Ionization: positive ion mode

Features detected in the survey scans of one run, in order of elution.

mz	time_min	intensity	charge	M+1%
604.576	17.51	9.0e1	-	-
664.661	17.51	9.0e1	-	-
582.590	17.51	8.8e1	-	-
441.295	17.51	5.8e1	-	-
651.657	17.51	5.7e1	-	-
597.617	17.51	3.8e1	-	-
229.144	17.51	3.5e1	-	-
625.531	17.51	2.8e1	-	-
597.521	17.51	2.4e1	-	-
484.490	17.51	2.4e1	-	-
715.677	17.51	2.3e1	-	-
959.602	17.51	2.1e1	-	-
552.547	17.52	8.3e1	-	-
702.684	17.52	7.4e1	-	-
562.527	17.52	7.1e1	-	-
726.675	17.52	3.6e1	-	-
725.676	17.52	3.3e1	-	-
506.465	17.52	3.2e1	-	-
570.597	17.52	2.9e1	-	-
571.472	17.52	2.8e1	-	-
419.319	17.52	2.4e1	-	-
631.584	17.53	7.3e1	-	-
551.530	17.53	4.8e1	-	-
534.490	17.53	4.6e1	-	-
526.527	17.53	4.5e1	-	-
599.534	17.53	3.9e1	-	-
525.516	17.53	3.3e1	-	-
535.500	17.53	3.3e1	-	-
740.709	17.53	3.3e1	-	-
638.553	17.53	2.8e1	-	-
754.724	17.53	2.6e1	-	-
618.597	17.54	8.0e1	-	-
678.685	17.54	7.7e1	-	-
576.546	17.54	7.6e1	-	-
617.571	17.54	6.7e1	-	-
645.592	17.54	6.1e1	-	-
700.662	17.54	5.6e1	-	-
548.511	17.54	5.5e1	-	-
589.536	17.54	5.2e1	-	-
522.504	17.54	4.4e1	-	-
